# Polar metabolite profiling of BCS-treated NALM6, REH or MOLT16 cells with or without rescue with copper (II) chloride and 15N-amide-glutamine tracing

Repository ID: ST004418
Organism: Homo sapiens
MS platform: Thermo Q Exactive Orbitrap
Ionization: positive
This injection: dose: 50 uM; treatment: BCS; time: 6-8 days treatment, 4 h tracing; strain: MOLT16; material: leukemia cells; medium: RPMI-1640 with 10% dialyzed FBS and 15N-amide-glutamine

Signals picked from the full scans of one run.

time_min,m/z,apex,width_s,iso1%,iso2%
0.14,144.982,1.9e5,38,-,-
0.14,186.149,8.6e4,21,-,-
0.27,86.072,8.4e4,26,-,-
0.39,212.103,1.1e5,21,-,-
0.39,219.124,9.8e4,24,-,-
0.39,200.094,9.2e4,38,-,-
0.39,198.124,8.9e4,9,-,-
0.39,145.061,8.5e4,9,-,-
0.39,124.072,8.4e4,15,-,-
0.42,99.068,1.2e5,17,-,-
0.47,201.114,8.3e4,32,-,-
0.54,86.073,1.1e5,41,-,-
0.54,99.068,1.1e5,14,-,-
0.57,124.083,4.6e5,30,-,-
0.59,124.083,5.4e5,41,-,-
0.59,239.114,9.6e4,33,-,-
0.59,193.073,9.6e4,15,-,-
0.59,241.119,8.4e4,38,-,-
0.72,266.124,1.1e5,16,-,-
0.72,138.078,1.1e5,15,-,-
0.72,262.129,1.1e5,13,-,-
0.72,274.141,9.2e4,14,-,-
0.72,146.072,9.0e4,18,-,-
0.72,267.083,8.4e4,23,-,-
0.72,219.057,8.4e4,36,-,-
0.79,85.073,9.3e4,27,-,-
0.82,238.199,9.3e4,44,-,-
0.87,121.064,1.2e5,92,-,-
0.87,161.165,9.5e4,44,-,-
0.87,384.294,9.0e4,18,-,-
0.87,175.123,8.3e4,27,-,-
0.89,99.068,1.5e5,9,-,-
0.89,86.073,9.8e4,32,-,-
0.89,242.175,9.2e4,48,-,-
0.92,136.087,1.0e6,6,-,-
0.94,237.196,4.6e5,78,-,-
0.94,271.094,8.2e4,60,-,-
1.07,121.076,1.6e5,33,-,-
1.07,159.077,1.0e5,30,-,-
1.07,179.112,9.1e4,42,-,-
1.14,203.104,1.9e5,27,-,-
1.14,262.129,1.5e5,17,-,-
1.14,249.109,1.4e5,42,-,-
1.14,168.088,1.2e5,60,-,-
1.14,209.115,1.1e5,29,-,-
1.14,189.077,1.1e5,33,-,-
1.14,162.066,1.0e5,45,-,-
1.14,162.078,9.9e4,63,-,-
1.14,150.086,9.1e4,51,-,-
1.14,193.072,8.6e4,30,-,-
1.17,193.109,6.6e5,20,-,-
1.17,164.082,4.2e5,55,-,-
1.17,181.072,2.3e5,21,-,-
1.17,221.115,1.6e5,14,-,-
1.17,176.082,1.5e5,24,-,-
1.17,237.134,1.2e5,11,-,-
1.17,215.114,1.0e5,17,-,-
1.17,230.140,1.0e5,27,-,-
1.17,143.093,1.0e5,60,-,-
1.17,236.150,9.6e4,35,-,-
1.17,171.077,9.5e4,60,-,-
1.17,221.140,9.5e4,41,-,-
1.17,237.098,8.6e4,45,-,-
1.17,461.206,8.6e4,17,-,-
1.17,288.156,8.6e4,29,-,-
1.19,133.061,9.2e4,54,-,-
1.22,211.083,9.8e4,63,-,-
1.22,227.104,9.4e4,30,-,-
1.24,73.076,1.1e6,32,-,-
1.24,170.093,7.7e5,20,-,-
1.24,166.098,7.1e5,60,-,-
1.24,153.077,7.0e5,75,-,-
1.24,141.077,6.9e5,18,-,-
1.24,194.104,6.4e5,18,-,-
1.24,208.119,6.3e5,29,-,-
1.24,220.119,6.1e5,20,-,-
1.24,123.067,5.8e5,47,-,-
1.24,145.097,5.5e5,29,-,-
1.24,191.093,4.4e5,36,-,-
1.24,195.088,4.3e5,21,-,-
1.24,232.119,4.3e5,18,-,-
1.24,168.077,4.2e5,18,-,-
1.24,134.071,3.9e5,93,-,-
1.24,209.104,3.7e5,20,-,-
1.24,180.088,3.7e5,41,-,-
1.24,218.104,3.7e5,11,-,-
1.24,205.109,3.6e5,14,-,-
1.24,184.108,3.6e5,18,-,-
1.24,207.124,3.5e5,38,-,-
1.24,182.093,3.4e5,33,-,-
1.24,116.082,3.3e5,39,-,-
1.24,211.119,3.0e5,18,-,-
1.24,234.135,2.8e5,26,-,-
1.24,172.108,2.8e5,11,-,-
1.24,180.113,2.8e5,17,-,-
1.24,150.066,2.7e5,62,-,-
1.24,233.114,2.7e5,17,-,-
1.24,188.093,2.7e5,91,-,-
1.24,247.130,2.6e5,20,-,-
1.24,171.088,2.6e5,38,-,-
